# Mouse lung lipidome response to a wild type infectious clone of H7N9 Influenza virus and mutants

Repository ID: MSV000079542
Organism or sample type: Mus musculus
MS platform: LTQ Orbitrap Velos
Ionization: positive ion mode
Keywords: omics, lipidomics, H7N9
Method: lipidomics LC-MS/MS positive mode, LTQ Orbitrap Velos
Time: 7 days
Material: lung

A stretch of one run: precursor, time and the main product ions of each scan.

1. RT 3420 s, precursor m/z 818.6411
184.0293 = 100
184.7896 = 4
550.4420 = 10
633.6316 = 58
635.6401 = 5
676.7482 = 13
677.5979 = 55
695.6344 = 4
734.7009 = 6
758.6024 = 27
759.6051 = 87
760.6588 = 48
773.9695 = 5
774.6158 = 19
775.5764 = 21
799.7708 = 4
800.6449 = 35
818.6390 = 6

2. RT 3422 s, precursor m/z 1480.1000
718.7280 = 57
719.7649 = 70
720.6571 = 56
732.6798 = 67
733.7526 = 13
734.6719 = 42
735.7421 = 15
745.6675 = 28
746.6414 = 81
748.7123 = 76
760.7654 = 72
761.7529 = 100
762.7615 = 70
775.7395 = 27
915.8063 = 11
917.6738 = 15
945.8173 = 11
1421.0712 = 28

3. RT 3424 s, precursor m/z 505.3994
183.9719 = 8
281.0574 = 31
282.0388 = 15
282.9751 = 54
364.2298 = 11
375.3615 = 8
402.8405 = 9
417.0685 = 27
442.2795 = 10
445.4794 = 17
447.3800 = 25
460.3079 = 37
463.4485 = 9
486.3330 = 10
487.4795 = 100
488.4834 = 28
489.2556 = 15
505.3998 = 77

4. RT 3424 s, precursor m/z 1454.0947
92.0703 = 2
98.9842 = 3
110.9296 = 2
124.9995 = 3
184.0732 = 100
185.0773 = 10
198.0887 = 3
297.8036 = 2
324.9356 = 2
390.7664 = 2
747.6995 = 2
866.2092 = 2
1208.7932 = 2
1262.3428 = 3
1297.5872 = 11

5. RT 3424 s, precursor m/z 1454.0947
706.6583 = 7
718.5387 = 47
719.5807 = 100
720.6582 = 52
732.6707 = 9
733.6949 = 10
734.6545 = 87
735.6384 = 87
736.6116 = 61
748.6217 = 19
749.6676 = 13
750.6855 = 10
805.7258 = 4
903.8016 = 6
918.6730 = 6
919.7139 = 16
1395.2509 = 18
1421.6768 = 4

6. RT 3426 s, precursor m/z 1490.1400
573.5913 = 8
697.6195 = 16
704.7269 = 11
730.8002 = 18
732.7443 = 20
734.7371 = 31
756.5475 = 100
758.6707 = 15
771.7738 = 25
772.6309 = 13
786.7178 = 51
787.7021 = 20
788.7535 = 10
863.9377 = 9
887.6953 = 9
970.7723 = 33
1234.0498 = 8
1456.2253 = 9

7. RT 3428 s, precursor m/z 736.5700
124.9999 = 3
184.0733 = 100
185.0770 = 24
186.0777 = 10

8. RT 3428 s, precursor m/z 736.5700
184.0224 = 100
185.0159 = 29
185.9789 = 12
497.4722 = 1
498.4733 = 1

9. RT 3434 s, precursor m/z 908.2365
149.0447 = 12
167.0545 = 3
184.0729 = 3
223.0636 = 14
225.0426 = 8
266.9992 = 9
268.9762 = 3
281.0511 = 25
285.0099 = 47
299.0620 = 32
305.9818 = 7
324.9844 = 2
341.0183 = 26
355.0698 = 100
359.0285 = 42
371.1020 = 3
415.0397 = 2
429.0885 = 10

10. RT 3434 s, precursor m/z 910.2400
149.0445 = 15
223.0626 = 17
225.0443 = 15
281.0515 = 31
282.0515 = 16
283.0199 = 14
285.0098 = 48
286.0107 = 14
287.0069 = 17
299.0614 = 30
301.0615 = 16
341.0189 = 23
343.0175 = 18
355.0702 = 100
356.0707 = 43
357.0674 = 61
359.0289 = 44
361.0269 = 20

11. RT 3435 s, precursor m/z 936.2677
267.0809 = 15
281.1250 = 27
341.0298 = 21
355.2009 = 27
371.2118 = 44
445.1301 = 29
519.2677 = 24
578.7610 = 19
638.3943 = 14
639.3029 = 21
728.9264 = 30
749.9843 = 15
763.7407 = 16
876.6201 = 100
877.6094 = 32
900.8318 = 26
918.1249 = 66
918.8887 = 20

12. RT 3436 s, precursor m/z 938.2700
287.9877 = 37
311.2574 = 81
341.0675 = 43
367.2076 = 41
371.0257 = 43
373.1718 = 100
429.1279 = 47
447.0978 = 47
489.0478 = 52
693.5507 = 35
696.6052 = 51
713.3080 = 55
795.6478 = 34
799.6819 = 35
821.8046 = 39
864.9094 = 48
919.8569 = 68
920.7502 = 91

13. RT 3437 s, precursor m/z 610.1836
147.0656 = 1
149.0449 = 17
167.0554 = 4
221.0843 = 28
225.0428 = 3
239.0948 = 13
266.9991 = 5
281.0513 = 16
285.0098 = 30
299.0619 = 19
326.9651 = 1
344.9762 = 5
355.0698 = 100
373.0806 = 1
400.9848 = 12
415.0369 = 9
418.9954 = 7
489.0559 = 2

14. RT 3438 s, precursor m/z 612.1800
149.0449 = 26
221.0842 = 30
222.0846 = 9
223.0810 = 13
239.0948 = 14
281.0512 = 13
283.0484 = 11
285.0096 = 29
286.0096 = 12
287.0066 = 24
299.0620 = 16
301.0588 = 16
355.0698 = 64
356.0704 = 42
357.0677 = 100
402.9831 = 16
417.0343 = 12
420.9927 = 9

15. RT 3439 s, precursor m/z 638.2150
283.2572 = 10
284.1951 = 5
305.1872 = 6
309.2681 = 9
310.3014 = 7
311.2859 = 9
355.0573 = 14
371.1537 = 6
429.0692 = 50
503.1147 = 11
519.0660 = 100
561.1559 = 5
575.4293 = 5
581.3016 = 19
582.2657 = 11
593.5010 = 5
619.5918 = 18
621.0037 = 73

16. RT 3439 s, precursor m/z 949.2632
282.3465 = 19
339.3273 = 17
347.2162 = 37
354.9479 = 27
372.1946 = 17
477.7050 = 20
556.6970 = 18
624.4547 = 19
742.2031 = 25
759.6515 = 17
796.7791 = 21
797.6858 = 39
809.9012 = 20
856.7349 = 24
888.9381 = 19
905.6880 = 19
930.8392 = 100
932.1110 = 84

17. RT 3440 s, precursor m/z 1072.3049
250.9767 = 2
266.9617 = 6
281.0237 = 19
325.0679 = 4
341.0324 = 13
355.0587 = 57
355.6627 = 4
371.1327 = 14
429.0976 = 39
445.1902 = 14
503.0984 = 34
519.1544 = 5
577.1406 = 10
1020.7158 = 3
1021.3834 = 4
1035.4164 = 4
1036.4532 = 20
1037.2938 = 100

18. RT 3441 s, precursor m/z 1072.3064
281.0894 = 6
282.9888 = 4
342.1355 = 4
355.0429 = 26
356.0162 = 19
357.1303 = 12
371.0670 = 5
373.1524 = 4
429.1113 = 15
430.1856 = 6
431.1145 = 11
445.2058 = 9
503.1952 = 11
504.2099 = 7
505.0984 = 10
577.2990 = 5
1038.2316 = 14
1039.2167 = 100

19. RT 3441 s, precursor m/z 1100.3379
267.0502 = 22
281.0438 = 31
282.1406 = 19
341.0707 = 16
342.0875 = 19
355.2103 = 100
356.1168 = 28
371.1196 = 26
372.2390 = 21
429.0734 = 62
430.1625 = 49
445.2290 = 22
446.1812 = 16
503.1622 = 65
504.2329 = 31
578.1743 = 27
1037.7114 = 33
1038.3846 = 32

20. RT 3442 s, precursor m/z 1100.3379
250.9234 = 5
267.0487 = 10
280.9739 = 27
325.0597 = 3
341.0689 = 20
355.0408 = 100
371.1025 = 25
415.0527 = 3
429.1053 = 65
445.0937 = 22
498.4875 = 2
503.1617 = 49
519.1493 = 4
577.1676 = 12
799.0533 = 2
1021.1370 = 3
1036.4580 = 4
1037.2789 = 31

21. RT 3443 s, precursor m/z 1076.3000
252.9692 = 6
282.1417 = 13
283.2002 = 9
342.1426 = 8
355.2034 = 15
356.0956 = 18
357.1119 = 20
372.1873 = 10
374.0090 = 6
430.2785 = 12
431.1232 = 21
447.2062 = 7
503.2430 = 11
504.2703 = 8
505.2096 = 14
506.3506 = 6
1039.9496 = 16
1041.1880 = 100

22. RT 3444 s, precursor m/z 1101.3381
281.1028 = 70
282.1597 = 27
342.2120 = 14
355.1304 = 100
356.1772 = 54
357.1304 = 74
358.2843 = 16
371.0773 = 14
373.2463 = 15
429.1398 = 40
430.1681 = 71
432.3012 = 52
504.1774 = 20
505.2211 = 30
506.2487 = 18
1024.3358 = 16
1039.3132 = 30
1040.4141 = 50

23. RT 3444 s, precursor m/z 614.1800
149.0449 = 27
151.0416 = 18
221.0842 = 26
222.0848 = 14
223.0806 = 28
241.0910 = 13
283.0483 = 19
285.0096 = 19
286.0096 = 14
287.0069 = 42
301.0591 = 23
355.0702 = 22
356.0709 = 28
357.0677 = 100
358.0681 = 46
359.0653 = 65
402.9835 = 14
404.9809 = 14

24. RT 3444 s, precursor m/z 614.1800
221.0691 = 3
222.0400 = 2
223.0815 = 4
269.0385 = 2
281.0938 = 2
282.0344 = 2
283.0496 = 5
355.0995 = 21
356.0858 = 28
357.0889 = 100
358.0620 = 53
359.0576 = 67
359.7015 = 3
373.0957 = 5
374.0466 = 3
375.0674 = 4
581.1381 = 12
597.1816 = 7

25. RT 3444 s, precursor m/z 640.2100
283.2663 = 25
284.2493 = 18
307.3351 = 39
311.2457 = 65
312.3208 = 16
355.0891 = 29
357.0804 = 31
381.3715 = 15
431.2856 = 38
453.3032 = 19
520.5461 = 14
521.1763 = 51
522.4093 = 15
541.7581 = 13
576.8288 = 30
621.5715 = 28
622.5775 = 73
623.5189 = 100

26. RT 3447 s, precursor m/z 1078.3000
283.0347 = 1
342.0536 = 1
355.0955 = 1
356.0472 = 1
357.0712 = 2
358.0894 = 1
359.0949 = 1
430.1203 = 1
431.1533 = 1
432.1517 = 2
447.1345 = 1
505.1132 = 1
506.1462 = 1
507.1887 = 1
1041.5447 = 1
1042.7289 = 4
1043.3732 = 10
1078.2899 = 100

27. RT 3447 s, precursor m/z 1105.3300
267.1048 = 18
281.1393 = 16
283.0660 = 36
344.0220 = 17
355.1249 = 44
356.0825 = 66
357.1708 = 100
358.1341 = 43
371.2016 = 19
372.1667 = 24
373.1564 = 62
431.1176 = 59
432.1677 = 37
447.1848 = 52
504.1312 = 24
505.1794 = 33
506.4072 = 23
1042.2853 = 45

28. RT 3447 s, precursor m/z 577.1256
221.0325 = 86
239.1602 = 8
264.2268 = 24
265.2420 = 17
267.1562 = 3
280.9872 = 42
295.1012 = 4
299.0857 = 4
321.3294 = 4
341.1104 = 6
355.0574 = 100
401.0570 = 4
414.9936 = 54
416.0372 = 3
489.0318 = 32
532.5688 = 3
558.6344 = 23
559.6252 = 24

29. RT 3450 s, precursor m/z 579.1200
221.0670 = 72
222.0088 = 30
223.1481 = 14
265.3138 = 9
281.0497 = 27
283.0456 = 32
322.2277 = 11
323.1226 = 9
355.0895 = 29
356.0823 = 45
357.0613 = 100
415.1138 = 22
416.0064 = 18
417.0355 = 60
491.0439 = 55
560.5303 = 17
561.5929 = 13
563.1876 = 21

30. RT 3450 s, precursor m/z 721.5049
125.0003 = 2
184.0731 = 100
185.0770 = 32
186.0777 = 26
187.0808 = 5
232.9526 = 1
417.4329 = 1
427.2213 = 1
437.1285 = 1
495.2600 = 1
551.3281 = 2
607.3936 = 2

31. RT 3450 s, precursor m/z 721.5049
184.0169 = 100
185.0126 = 36
186.0376 = 29
186.9383 = 5
362.2599 = 2
479.4913 = 2
481.4803 = 4
579.6171 = 2
581.6667 = 3
598.6788 = 4
607.4928 = 4
659.6033 = 2
662.5682 = 3
663.4862 = 42
677.4257 = 10
679.6063 = 10
704.6102 = 12
705.5872 = 6

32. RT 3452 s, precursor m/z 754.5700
361.2896 = 16
362.3023 = 25
363.3044 = 16
364.3166 = 9
365.2923 = 13
366.2858 = 6
389.3439 = 2
390.3490 = 6
391.4091 = 5
392.3175 = 69
393.3304 = 100
394.2849 = 53
394.9832 = 4
612.9589 = 3
613.6145 = 85
614.3736 = 4
695.5167 = 3
736.6573 = 37

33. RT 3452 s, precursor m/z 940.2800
248.9379 = 7
251.1344 = 10
342.0803 = 14
355.1648 = 48
429.0587 = 87
430.1313 = 22
431.1157 = 48
445.1279 = 19
447.2141 = 7
519.0209 = 8
521.1057 = 7
616.6508 = 16
650.2715 = 7
690.6393 = 9
791.2390 = 7
891.2485 = 100
905.1881 = 84
922.4270 = 19

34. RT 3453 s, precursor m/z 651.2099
184.0112 = 67
186.1420 = 23
213.1196 = 22
221.1059 = 38
339.1039 = 20
341.3170 = 53
353.2576 = 35
386.4583 = 21
395.3781 = 36
561.6912 = 25
592.2134 = 52
593.3867 = 35
594.4835 = 33
595.4777 = 28
605.7462 = 38
632.6905 = 47
633.6409 = 100
642.7537 = 33

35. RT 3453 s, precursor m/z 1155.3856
431.2054 = 100
464.3630 = 85
489.1980 = 26
504.1379 = 58
506.6910 = 44
513.3682 = 59
519.0587 = 56
570.3447 = 51
591.9227 = 67
683.2206 = 34
710.3970 = 72
833.2611 = 83
855.0376 = 64
971.0748 = 61
1015.7588 = 68
1110.6791 = 73
1112.0270 = 40
1139.2878 = 91

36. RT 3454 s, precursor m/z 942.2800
283.0863 = 16
342.0954 = 11
342.9908 = 34
355.0945 = 49
356.0638 = 38
357.2472 = 17
358.1919 = 11
429.1528 = 39
430.2215 = 23
431.1452 = 29
432.1881 = 32
448.3255 = 12
506.9622 = 12
597.3615 = 14
609.7407 = 15
655.6779 = 11
893.2428 = 95
907.2609 = 100

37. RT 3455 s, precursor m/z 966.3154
282.0997 = 16
341.0528 = 15
342.0438 = 10
354.6845 = 9
355.2893 = 42
356.1584 = 36
371.2694 = 13
429.1141 = 100
430.1374 = 73
445.1490 = 20
503.4360 = 17
519.1116 = 11
578.2532 = 9
889.8917 = 38
890.5371 = 66
904.3434 = 25
923.8134 = 11
948.9365 = 10

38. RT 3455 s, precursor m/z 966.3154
221.1032 = 4
249.0639 = 3
267.0401 = 6
281.0921 = 8
341.0948 = 16
355.1420 = 56
371.1446 = 15
429.2036 = 100
430.3741 = 3
445.2157 = 23
503.1848 = 13
651.1661 = 5
691.4590 = 3
888.0245 = 7
889.2117 = 47
903.2250 = 14
947.9423 = 6
949.6172 = 3

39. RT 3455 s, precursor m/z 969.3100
341.1177 = 18
343.0577 = 24
355.1216 = 49
356.0579 = 57
357.1554 = 36
358.1059 = 15
371.2260 = 14
372.2282 = 17
373.2728 = 13
429.0914 = 49
430.1538 = 51
431.1301 = 100
432.1968 = 42
446.3320 = 19
447.2422 = 14
891.0375 = 19
892.2135 = 60
906.4623 = 15

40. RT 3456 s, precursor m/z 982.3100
248.9947 = 74
266.9892 = 38
280.2693 = 43
280.9340 = 44
281.9368 = 50
295.0489 = 59
298.9806 = 43
355.1486 = 100
357.2615 = 41
431.1166 = 100
444.5341 = 31
505.1457 = 40
603.4722 = 37
854.0239 = 44
895.0195 = 32
903.4443 = 40
922.3428 = 41
965.0638 = 81

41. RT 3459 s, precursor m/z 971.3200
282.0961 = 12
343.1248 = 22
344.1359 = 13
355.1543 = 34
356.1491 = 14
357.1650 = 61
358.1384 = 19
359.2160 = 13
373.0669 = 21
430.1645 = 32
431.2068 = 64
432.1451 = 53
433.1577 = 72
434.1498 = 34
447.3400 = 22
506.4137 = 19
894.1167 = 100
908.3551 = 44

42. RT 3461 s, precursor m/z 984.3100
284.0573 = 25
355.0859 = 38
359.0320 = 15
384.4022 = 16
437.4236 = 16
489.1185 = 39
551.5835 = 31
566.3659 = 17
593.2485 = 16
627.7347 = 72
728.2219 = 16
786.7256 = 15
819.3524 = 21
875.4008 = 26
907.1589 = 21
921.8618 = 18
966.3899 = 80
968.0094 = 100

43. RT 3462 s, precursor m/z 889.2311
183.9809 = 100
184.8523 = 6
262.0347 = 4
429.2512 = 4
636.8440 = 3
703.6537 = 6
704.4703 = 5
755.0833 = 3
801.0090 = 3
801.7610 = 4
815.4418 = 4
825.9608 = 5
828.7059 = 6
829.7239 = 14
830.8358 = 6
853.8551 = 3
870.7191 = 12
871.6495 = 14

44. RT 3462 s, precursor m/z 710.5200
184.0732 = 4
266.2844 = 20
292.3001 = 42
294.3154 = 15
439.2068 = 2
440.2024 = 3
441.2112 = 3
495.2656 = 12
496.2690 = 51
497.2719 = 59
535.3029 = 1
551.3250 = 6
552.3317 = 56
553.3350 = 100
608.3941 = 21
609.3973 = 67
664.4449 = 1
665.4593 = 16

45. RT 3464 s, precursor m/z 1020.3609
355.0974 = 70
401.2521 = 41
611.0949 = 63
728.7988 = 42
780.8516 = 57
829.2083 = 40
837.5823 = 75
840.9254 = 43
872.0182 = 52
957.5065 = 47
960.9087 = 61
961.7255 = 57
975.3184 = 100
976.8840 = 54
987.8951 = 46
1002.6548 = 93
1003.2925 = 62
1004.8428 = 40

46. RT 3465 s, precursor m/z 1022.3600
267.2318 = 15
275.2276 = 15
357.7596 = 24
465.2719 = 16
575.7913 = 15
627.6472 = 100
672.3605 = 14
713.2783 = 16
820.8998 = 17
839.7822 = 15
849.3531 = 21
852.7834 = 16
877.6389 = 15
960.8379 = 14
963.3615 = 17
989.9047 = 19
1004.1798 = 51
1004.9208 = 43

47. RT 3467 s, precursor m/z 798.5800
184.0317 = 28
185.0657 = 4
185.9779 = 1
414.3024 = 1
655.6351 = 7
656.6300 = 15
657.6057 = 100
658.4801 = 3
675.6437 = 2
738.6152 = 4
739.5559 = 3
755.5332 = 15
780.7236 = 1
798.5743 = 3

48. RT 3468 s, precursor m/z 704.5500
184.0082 = 5
339.3670 = 4
340.2880 = 6
341.3033 = 5
364.2695 = 16
365.2627 = 24
366.2887 = 14
390.2816 = 2
391.3162 = 4
392.2727 = 3
563.5514 = 100
564.5007 = 2
686.6287 = 10

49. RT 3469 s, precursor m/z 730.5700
184.0164 = 3
337.2927 = 4
338.3015 = 6
339.3080 = 7
340.2933 = 5
341.2878 = 2
364.2654 = 8
365.2608 = 13
366.2781 = 10
367.2831 = 3
390.3129 = 15
391.3211 = 25
392.3070 = 31
393.3153 = 24
394.2970 = 15
589.6022 = 100
590.2877 = 4
712.6051 = 17

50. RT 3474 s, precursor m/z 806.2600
163.0603 = 3
184.0730 = 10
223.0636 = 2
237.0791 = 100
238.0795 = 27
239.0757 = 27
311.0981 = 5
312.0987 = 2
313.0958 = 3

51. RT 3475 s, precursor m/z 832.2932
124.9993 = 4
146.9818 = 34
149.0448 = 3
160.9011 = 3
184.0733 = 100
221.0827 = 4
225.0432 = 4
237.0787 = 15
281.0512 = 3
285.0080 = 3
341.3047 = 3
355.0697 = 12
359.0298 = 4
478.3221 = 3
627.5307 = 11
648.5698 = 3
649.5150 = 74
773.5085 = 10

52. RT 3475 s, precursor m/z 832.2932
183.9930 = 7
237.0672 = 2
281.0826 = 2
355.0187 = 13
503.1265 = 1
647.6068 = 7
649.5385 = 18
653.0856 = 3
691.6749 = 3
709.5833 = 2
755.1666 = 19
772.5680 = 15
773.5344 = 100
774.5593 = 3
789.5004 = 2
796.6876 = 1
813.8795 = 3
814.7327 = 5

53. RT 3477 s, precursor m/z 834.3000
183.9905 = 7
266.9129 = 3
281.0445 = 3
341.0777 = 3
355.0300 = 11
357.0873 = 1
371.0383 = 8
429.0780 = 5
445.1262 = 10
519.1105 = 3
649.5519 = 4
651.6395 = 16
711.5750 = 2
757.2704 = 6
774.5676 = 14
775.5530 = 100
776.5341 = 3
791.5226 = 2

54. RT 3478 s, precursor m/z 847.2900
184.1876 = 35
305.2009 = 13
370.4143 = 4
518.5251 = 7
549.4940 = 6
553.6237 = 6
576.5513 = 6
661.9609 = 8
662.7469 = 13
663.6310 = 6
664.3188 = 6
705.6943 = 15
706.7064 = 100
783.8696 = 6
787.9041 = 79
788.7205 = 54
803.4705 = 5
829.7131 = 16

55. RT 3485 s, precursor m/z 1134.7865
264.3027 = 2
498.5297 = 3
607.7585 = 3
630.7242 = 35
631.4393 = 2
648.7129 = 7
791.6857 = 2
792.9758 = 3
815.3149 = 2
954.7444 = 5
970.8694 = 2
971.9080 = 4
972.7780 = 10
1091.1853 = 2
1098.9084 = 2
1116.1960 = 8
1116.8221 = 100
1117.6079 = 7

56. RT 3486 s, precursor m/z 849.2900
183.9568 = 77
185.0152 = 12
464.3860 = 9
707.5686 = 19
708.7349 = 100
726.5566 = 11
756.6230 = 10
768.8390 = 15
788.6998 = 12
789.6400 = 54
790.5930 = 45
800.3044 = 16
803.8217 = 10
806.5907 = 9
814.7006 = 9
830.7889 = 19
831.6306 = 52
832.4988 = 10

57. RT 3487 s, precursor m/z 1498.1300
695.3793 = 24
718.6337 = 37
720.6425 = 20
721.7906 = 19
722.7025 = 32
723.6404 = 18
736.6161 = 92
737.6072 = 18
750.7772 = 20
751.7404 = 42
762.9009 = 54
763.6212 = 40
764.6603 = 100
777.7178 = 23
946.7443 = 18
988.8259 = 18
1154.2385 = 26
1185.8270 = 25

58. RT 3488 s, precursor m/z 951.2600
341.1411 = 100
408.3819 = 55
489.0790 = 15
532.5518 = 38
614.5582 = 23
677.6456 = 46
709.6187 = 58
711.2604 = 37
788.1328 = 37
807.8777 = 23
825.0693 = 38
830.9999 = 44
892.3748 = 38
906.8668 = 21
914.5244 = 32
933.1024 = 28
933.9158 = 74
934.5304 = 35

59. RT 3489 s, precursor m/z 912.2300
281.1401 = 35
283.0422 = 51
342.1030 = 29
343.0449 = 54
355.1050 = 45
356.0846 = 30
357.0675 = 54
371.1221 = 51
372.1160 = 50
373.1514 = 89
374.0703 = 39
431.1372 = 64
432.1362 = 28
445.1771 = 35
446.1379 = 39
447.1460 = 100
448.1515 = 44
449.1085 = 33

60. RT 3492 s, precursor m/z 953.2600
352.1657 = 12
376.3654 = 11
378.1686 = 20
430.2641 = 33
503.2791 = 13
549.6873 = 25
701.7350 = 18
747.6040 = 13
758.2795 = 37
800.6112 = 30
870.6248 = 11
879.8400 = 16
893.2484 = 31
895.9709 = 16
910.6613 = 64
918.4108 = 23
934.9443 = 100
935.7999 = 61

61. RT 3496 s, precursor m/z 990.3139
222.9026 = 21
440.1800 = 25
448.3132 = 35
616.7693 = 21
627.4404 = 22
639.7091 = 30
683.7261 = 35
684.3309 = 26
808.7466 = 37
822.1439 = 29
909.9346 = 45
912.1267 = 33
927.9373 = 31
932.8063 = 35
937.7383 = 25
957.8685 = 38
972.9476 = 68
973.8619 = 100

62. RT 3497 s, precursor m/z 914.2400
281.0357 = 44
283.0350 = 68
343.0248 = 56
357.0241 = 97
358.0430 = 51
359.0309 = 43
372.0426 = 44
373.0664 = 95
374.0851 = 67
375.0158 = 66
431.0353 = 67
432.0535 = 46
433.0999 = 52
446.0573 = 48
447.1024 = 100
448.0810 = 74
449.0803 = 100
450.1223 = 49

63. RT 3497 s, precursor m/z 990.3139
403.3253 = 33
639.3780 = 44
690.6716 = 37
769.7239 = 26
770.6196 = 35
783.7568 = 40
808.6492 = 44
836.1079 = 30
858.8696 = 53
930.8148 = 29
931.9021 = 57
941.9753 = 25
944.0486 = 48
944.8618 = 58
945.9138 = 41
954.8955 = 41
971.8530 = 100
972.7755 = 98

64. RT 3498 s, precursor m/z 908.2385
149.0450 = 13
167.0548 = 2
223.0635 = 17
225.0429 = 10
256.2501 = 1
266.9986 = 6
268.9767 = 3
281.0509 = 26
285.0096 = 38
299.0616 = 33
341.0178 = 24
344.9765 = 2
355.0696 = 100
359.0284 = 35
371.1003 = 5
403.1535 = 1
415.0385 = 2
429.0894 = 9

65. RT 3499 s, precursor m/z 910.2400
149.0446 = 17
223.0638 = 22
225.0435 = 21
266.9989 = 12
281.0506 = 25
283.0484 = 13
285.0093 = 47
286.0089 = 14
299.0623 = 34
300.0605 = 13
341.0147 = 26
343.0140 = 11
355.0697 = 100
356.0708 = 51
357.0679 = 65
359.0282 = 45
360.0285 = 17
361.0265 = 23

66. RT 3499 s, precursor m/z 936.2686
251.0078 = 10
281.0876 = 19
299.1773 = 13
341.1474 = 52
355.0898 = 49
371.1590 = 96
401.0295 = 15
429.1927 = 100
445.1594 = 59
503.3374 = 21
519.1105 = 32
631.6189 = 11
687.7990 = 12
738.2107 = 17
854.6226 = 17
876.7247 = 14
877.7133 = 23
918.1857 = 22

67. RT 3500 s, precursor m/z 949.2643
415.2336 = 83
468.2890 = 64
519.5328 = 39
561.4283 = 45
627.7126 = 59
662.7972 = 96
665.4279 = 47
733.9203 = 40
819.5807 = 77
825.8201 = 71
839.8478 = 100
853.7266 = 87
885.9432 = 45
889.5326 = 45
891.0057 = 60
931.0636 = 69
931.9419 = 95
932.7928 = 62

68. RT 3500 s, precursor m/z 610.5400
149.0449 = 9
167.0552 = 2
221.0843 = 20
225.0418 = 2
239.0949 = 9
266.9991 = 2
281.0513 = 10
283.2635 = 3
285.0097 = 13
299.0619 = 13
344.9759 = 1
355.0700 = 100
356.0724 = 1
373.0787 = 2
400.9846 = 7
415.0366 = 10
418.9958 = 4
489.0565 = 4

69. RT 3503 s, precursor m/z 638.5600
264.2588 = 1
283.3274 = 2
311.2900 = 3
337.2654 = 9
338.2811 = 15
339.2876 = 18
340.2776 = 16
341.2852 = 11
575.4666 = 2
582.3936 = 2
593.5998 = 1
601.6168 = 2
602.6138 = 3
603.5890 = 100
620.6646 = 7
621.5684 = 96
622.4131 = 2

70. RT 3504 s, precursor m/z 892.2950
267.0049 = 18
281.0215 = 32
341.0545 = 26
355.0806 = 100
371.1068 = 52
429.0433 = 61
445.1715 = 79
503.1348 = 50
519.1943 = 33
577.1226 = 65
593.1912 = 15
707.6516 = 23
814.4427 = 15
815.2375 = 76
832.6243 = 13
833.7277 = 16
873.8093 = 16
874.7598 = 19

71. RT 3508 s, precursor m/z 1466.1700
718.5911 = 4
719.6985 = 5
720.6355 = 97
721.6387 = 3
732.6704 = 4
733.6879 = 1
734.6335 = 18
735.5718 = 1
745.7840 = 3
746.6274 = 100
747.6210 = 7
748.6257 = 7
760.6003 = 16
805.7306 = 1
831.7122 = 2
903.6587 = 9
929.7654 = 7
1407.2632 = 7

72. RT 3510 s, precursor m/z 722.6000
124.9999 = 1
184.0733 = 100
185.0770 = 25
186.0777 = 11
598.5541 = 4

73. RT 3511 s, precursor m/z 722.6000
184.0188 = 100
185.0133 = 31
185.9998 = 14
598.6643 = 22

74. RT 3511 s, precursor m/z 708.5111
184.0732 = 17
185.0768 = 4
186.0775 = 2
439.2032 = 5
495.2659 = 68
551.3280 = 100
607.3909 = 58
663.4531 = 12
